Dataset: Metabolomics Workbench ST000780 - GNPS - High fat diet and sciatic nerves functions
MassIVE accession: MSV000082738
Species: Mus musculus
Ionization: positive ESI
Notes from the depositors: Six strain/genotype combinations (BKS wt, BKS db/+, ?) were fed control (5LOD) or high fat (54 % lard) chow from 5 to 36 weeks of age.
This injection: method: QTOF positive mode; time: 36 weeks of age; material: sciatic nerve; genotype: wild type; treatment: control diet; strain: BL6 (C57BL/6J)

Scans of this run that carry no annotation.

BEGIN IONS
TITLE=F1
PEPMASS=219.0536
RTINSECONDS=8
159.025 19
158.989 32
116.981 2
98.972 100
71.950 3
54.986 5
END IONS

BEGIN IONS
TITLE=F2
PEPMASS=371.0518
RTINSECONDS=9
371.050 100
355.068 11
329.002 16
310.999 12
310.888 28
308.830 2
293.008 7
292.889 3
281.061 5
268.958 14
268.261 19
232.984 7
195.037 83
159.017 5
152.990 4
148.892 5
129.054 6
118.985 2
116.969 40
101.063 6
59.063 86
END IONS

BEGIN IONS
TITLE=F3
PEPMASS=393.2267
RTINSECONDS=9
393.221 100
374.931 3
350.886 6
333.019 15
332.963 22
332.931 4
332.858 3
316.846 5
314.867 12
295.235 8
292.998 12
276.228 3
272.945 33
272.911 5
272.884 5
271.940 8
270.958 8
248.834 4
232.985 7
230.926 4
230.890 5
216.953 5
212.920 24
195.032 13
194.911 8
167.031 9
151.024 6
149.024 89
133.087 5
128.959 3
115.080 6
114.063 5
113.136 7
113.057 16
100.112 4
57.075 3
END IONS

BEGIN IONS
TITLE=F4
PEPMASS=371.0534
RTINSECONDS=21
268.249 97
195.025 100
129.048 24
116.961 36
59.060 3
END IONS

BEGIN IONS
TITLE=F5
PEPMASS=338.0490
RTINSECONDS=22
321.195 3
285.044 14
283.057 4
232.043 8
230.050 10
194.071 5
179.040 99
177.043 100
143.060 2
141.065 3
105.090 4
90.062 2
88.065 14
73.036 3
71.048 2
71.039 14
END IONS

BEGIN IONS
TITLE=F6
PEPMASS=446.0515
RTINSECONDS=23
340.043 19
338.046 13
337.866 19
303.874 18
301.878 24
301.862 18
287.055 6
286.767 44
285.046 89
185.960 50
181.031 19
179.041 48
177.045 100
112.895 4
END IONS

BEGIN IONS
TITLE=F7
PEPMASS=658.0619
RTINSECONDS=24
644.747 17
597.995 24
597.786 16
575.809 24
559.879 35
559.857 16
559.808 24
559.777 47
546.815 23
476.658 36
461.938 21
461.870 14
456.868 21
390.846 26
366.801 10
363.923 10
360.732 25
316.927 24
310.851 29
296.874 40
294.873 69
294.865 11
292.910 23
292.876 68
276.911 11
270.826 49
268.828 27
236.918 23
234.913 64
218.946 27
208.002 14
207.988 40
165.971 17
136.941 53
114.892 35
112.892 100
END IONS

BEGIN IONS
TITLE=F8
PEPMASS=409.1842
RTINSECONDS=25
409.182 64
310.847 100
308.850 12
250.910 2
236.913 5
234.917 7
212.869 29
210.872 6
176.875 2
138.938 6
136.940 22
114.893 65
112.896 25
END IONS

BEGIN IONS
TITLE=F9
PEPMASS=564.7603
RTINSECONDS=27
564.766 42
520.757 8
466.966 15
466.919 19
466.897 15
466.817 24
466.785 100
392.918 20
392.897 14
384.778 14
368.921 24
368.861 61
368.807 10
368.797 20
332.897 16
316.924 32
310.846 41
308.843 24
294.930 12
294.874 44
292.870 55
286.797 18
284.809 9
270.949 14
270.824 25
268.825 18
234.916 24
218.942 29
210.865 14
176.877 24
172.906 22
160.898 11
138.938 11
136.939 50
114.894 38
112.896 56
END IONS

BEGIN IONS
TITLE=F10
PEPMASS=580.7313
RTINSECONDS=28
580.728 100
520.982 11
498.907 11
488.820 11
482.924 62
482.886 11
482.755 78
480.918 19
423.011 19
416.887 14
414.889 14
400.918 23
398.928 18
392.830 15
384.775 35
340.880 14
332.895 15
318.918 55
316.919 42
310.848 60
308.850 42
302.939 24
300.947 21
286.803 71
284.806 32
236.916 14
234.919 39
220.942 20
218.944 33
212.870 12
210.873 16
176.875 27
138.941 22
136.940 53
114.894 17
112.899 26
END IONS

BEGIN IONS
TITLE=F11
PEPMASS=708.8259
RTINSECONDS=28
708.821 40
648.817 6
626.831 4
610.851 100
528.854 25
512.874 64
472.748 4
430.871 16
414.957 2
414.898 34
368.857 4
332.895 61
332.830 4
316.948 3
316.924 41
234.917 44
218.943 20
176.876 7
136.955 5
136.942 20
END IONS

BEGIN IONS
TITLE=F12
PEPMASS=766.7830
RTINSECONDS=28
766.781 100
736.748 17
706.826 17
706.738 4
706.676 59
668.804 35
668.730 12
644.610 8
594.867 15
586.815 33
586.799 11
570.851 19
570.825 45
510.746 14
508.668 7
488.826 43
473.179 7
472.915 7
472.848 27
390.869 6
390.849 12
374.891 12
332.886 12
316.917 37
308.867 8
308.851 6
292.879 58
234.921 7
218.943 5
176.874 9
136.944 6
112.897 18
END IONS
